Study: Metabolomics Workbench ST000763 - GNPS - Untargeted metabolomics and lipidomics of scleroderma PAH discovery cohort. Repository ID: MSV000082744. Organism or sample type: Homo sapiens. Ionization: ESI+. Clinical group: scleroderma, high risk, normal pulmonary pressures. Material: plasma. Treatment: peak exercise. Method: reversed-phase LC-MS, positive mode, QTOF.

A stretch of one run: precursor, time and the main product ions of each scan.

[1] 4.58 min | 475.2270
475.2268:0.67|419.1651:1.00|418.1619:0.28|417.1567:0.06|363.1021:0.07|362.1014:0.06|147.0195:0.06

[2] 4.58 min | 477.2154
477.2170:0.07|417.1591:1.00|361.0966:0.39|335.1777:0.59|305.0330:0.17|279.1143:0.29|271.2053:0.20|243.1742:0.05|223.0508:0.16|215.1425:0.11|213.1628:0.04

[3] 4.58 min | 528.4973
528.4926:1.00|511.4148:0.09|492.4549:0.03|475.4537:0.08|472.1165:0.03|409.3345:0.08|100.1135:0.55

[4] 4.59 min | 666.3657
666.3688:1.00|621.3098:0.98|565.2455:0.09|509.1840:0.12

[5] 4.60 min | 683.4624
683.4656:0.35|623.3145:1.00|622.3155:0.16|621.3124:0.05|567.2543:0.16|566.2602:0.06|511.1895:0.14|510.1883:0.10

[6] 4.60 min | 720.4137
720.4136:1.00|718.1132:0.02|621.3091:0.19|565.2476:0.01|509.1847:0.01|100.1131:0.18|83.0870:0.02

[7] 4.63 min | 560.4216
560.4252:1.00|542.4822:0.05|525.4045:0.08|500.1829:0.02|473.3158:0.07|100.1171:0.01|88.1141:0.23

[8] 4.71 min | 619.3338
477.1516:0.41|321.1663:1.00

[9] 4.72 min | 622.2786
566.2506:0.77|565.2477:0.13|510.1884:1.00|509.1852:0.38|454.1267:0.28|453.1229:0.16|434.1583:0.06|433.1547:0.04|398.0641:0.05|397.0604:0.05|336.1811:0.17|335.1773:0.13|280.1183:0.14|279.1153:0.15|272.2099:0.12|271.2064:0.09|224.0558:0.10|223.0524:0.18|215.1439:0.05

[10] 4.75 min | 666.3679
666.3668:0.93|621.3094:1.00|565.2468:0.09|509.1847:0.12

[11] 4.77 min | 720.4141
720.4137:1.00|718.1155:0.01|621.3103:0.11|565.2484:0.01|509.1837:0.01|184.0736:0.01|100.1132:0.14|83.0867:0.01

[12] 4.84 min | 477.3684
477.3699:1.00|460.2970:0.03|445.3640:0.03|417.1609:0.31|394.2300:0.04|361.0942:0.11|335.1766:0.14|305.0410:0.03|305.0262:0.03|297.1250:0.02|279.1147:0.09|271.2079:0.04|265.1620:0.02|223.0517:0.06|215.1379:0.02|59.0634:0.41

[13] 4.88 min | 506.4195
489.3304:0.04|471.2248:0.06|399.1285:0.04|377.0904:0.04|100.1137:0.06|88.1132:1.00|88.0766:0.27

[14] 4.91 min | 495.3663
495.3672:0.79|419.3500:1.00|413.2670:0.29|169.0504:0.06|153.0535:0.19|125.0587:0.10

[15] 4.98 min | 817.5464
817.5455:1.00|800.5153:0.24|744.4536:0.21|688.3918:0.44|632.3297:0.16|582.3501:0.08|576.2677:0.04|526.2890:0.10|470.2254:0.14|364.1862:0.05|308.1227:0.02|219.1739:0.29|179.1060:0.13|163.1121:0.06

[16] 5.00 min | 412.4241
395.3703:0.10|395.3043:0.05|325.2809:0.06|100.1130:1.00|88.1131:0.06|83.0862:0.11|59.0628:0.08

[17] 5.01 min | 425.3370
425.3391:1.00|408.3495:0.04|369.2402:0.11|342.1550:0.03|313.1857:0.03|277.0328:0.02|259.9659:0.01|257.1143:0.03|244.9161:0.05|240.1508:0.03|239.1424:0.02|237.1386:0.01|216.9652:0.01|215.0361:0.01|205.1203:0.03|149.1006:0.01|112.9222:0.01|101.1110:0.01|100.1151:0.02|88.1150:0.01|74.0972:0.01|59.0625:0.02

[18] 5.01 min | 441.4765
441.4775:0.63|383.3162:0.22|383.2948:0.26|354.3795:0.14|354.3621:0.70|354.2232:0.07|321.1717:0.07|133.0628:0.09|101.1210:0.11|100.1162:0.11|88.1133:1.00|88.0865:0.07|88.0739:0.11|59.0666:0.06

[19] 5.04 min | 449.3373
449.3380:1.00|432.1870:0.02|350.3418:0.11|298.2784:0.03|100.1148:0.02|59.0628:0.51

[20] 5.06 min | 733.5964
733.5945:0.15|675.5431:1.00|184.0733:0.29

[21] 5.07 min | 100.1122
100.1142:0.62|83.0878:0.71|55.0580:1.00

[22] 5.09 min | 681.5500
681.5485:1.00|664.4667:0.01|639.3251:0.02|622.4769:0.26|621.3096:0.11|565.2454:0.02|509.1870:0.02|498.4867:0.13|492.4856:0.02|468.4785:0.02

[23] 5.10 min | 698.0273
698.0208:0.14|639.4569:0.36|638.4501:1.00|515.4619:0.16|514.4582:0.69

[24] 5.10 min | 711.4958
711.5038:1.00|681.5354:0.01|652.4420:0.01|528.4724:0.02|100.1203:0.01|100.1139:0.01|89.1188:0.01|59.0654:0.04

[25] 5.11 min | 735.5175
735.5258:0.39|705.5070:0.13|697.5236:0.14|677.5472:1.00|676.5419:0.16|638.4415:0.04|185.0773:0.07|184.0712:0.21

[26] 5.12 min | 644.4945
644.4966:1.00|627.5029:0.02|627.4683:0.01|627.4376:0.03|627.3880:0.01|626.4427:0.01|609.4633:0.10|608.4865:0.02|483.3712:0.18|459.2818:0.16|439.3751:0.09|430.3841:0.01|371.2496:0.02|371.2279:0.01|357.0611:0.01|284.2624:0.01|227.1238:0.04|221.1319:0.02|177.1132:0.03|171.0994:0.01|133.0901:0.03|133.0806:0.01|89.0609:0.02

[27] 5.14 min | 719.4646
719.4746:0.75|702.4457:0.94|646.3844:0.06|616.4128:0.11|496.2831:0.11|219.1741:1.00|184.0729:0.22

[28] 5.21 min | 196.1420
154.9774:0.93|154.0977:0.29|137.0726:0.09|113.9514:1.00|112.0507:0.21|110.9898:0.05|108.0813:0.05|71.9405:0.09|69.9632:0.06

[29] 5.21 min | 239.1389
221.0665:0.06|203.1079:0.05|197.1453:0.19|197.1338:0.12|197.0964:1.00|179.1373:0.05|170.0833:0.30|163.0759:0.64|155.0482:0.34|154.0850:0.18|152.0675:0.07|128.0326:0.18|127.0808:0.13|127.0511:0.30|110.0284:0.04|105.0338:0.29|84.0820:0.15|84.0571:0.05

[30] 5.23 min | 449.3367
449.3370:1.00|419.2375:0.48|350.3433:0.23|350.3209:0.04|308.1844:0.04|192.1182:0.04|59.0640:0.64

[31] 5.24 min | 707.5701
707.5665:1.00|648.4949:0.24|524.5017:0.15|500.4831:0.02|494.4899:0.03

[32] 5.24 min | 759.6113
759.6039:0.21|701.5580:1.00|184.0734:0.27

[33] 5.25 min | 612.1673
612.1697:0.99|595.1410:0.39|487.0669:0.05|457.0016:0.08|373.0755:0.12|371.1071:0.04|357.0706:0.06|355.0700:1.00|299.0709:0.12|297.0842:0.44|281.0515:0.84|267.0032:0.07|223.0639:0.33|207.0312:0.13

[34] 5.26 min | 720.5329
720.5303:0.75|690.9940:0.06|621.3444:1.00|518.4932:0.06|500.4798:0.06

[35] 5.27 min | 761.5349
761.5358:0.16|731.5236:0.07|723.5413:0.12|703.5657:1.00|702.5632:0.14|219.1718:0.07|185.0760:0.06|184.0731:0.26

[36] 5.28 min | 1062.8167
1062.8191:1.00|724.5424:0.08|723.5398:0.79|701.5591:0.90|700.5552:0.06|664.4709:0.16|540.4783:0.08|184.0704:0.13

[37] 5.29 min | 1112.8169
1112.8007:1.00|1082.9274:0.04|1082.8167:0.03|1082.2766:0.07|1081.7992:0.41|863.5120:0.03|739.5055:0.02|725.5348:0.05|724.5472:0.31|723.5437:0.58|722.4163:0.05|721.4373:0.03|702.5403:0.04|701.5390:0.08|665.4663:0.08|664.4626:0.11|622.3466:0.07|621.3326:0.07|540.4777:0.06

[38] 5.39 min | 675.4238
675.4199:1.00|657.5305:0.04|184.0726:0.72

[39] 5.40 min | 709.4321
707.5651:0.34|707.1794:0.13|695.5784:0.36|695.5362:0.13|692.5059:0.17|692.4167:0.23|692.3647:0.13|679.9889:0.49|679.5046:0.14|669.4540:0.13|652.4703:0.26|650.5282:0.13|650.4948:0.13|649.4790:0.13|648.4929:0.11|624.4009:0.13|622.3521:0.42|622.3246:0.37|621.3380:0.21|528.4552:0.19|526.4900:0.14|507.4862:0.17|506.4942:0.38|489.4803:0.55|488.4772:0.19|456.7810:0.11|280.2609:0.17|262.9808:0.14|219.1699:0.13|184.0729:0.51|104.1059:0.10|89.1173:0.16|89.0801:0.14|88.1136:1.00|88.0791:0.10|59.0635:0.25

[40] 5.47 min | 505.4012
505.4012:1.00|219.1734:0.06|59.0624:0.49
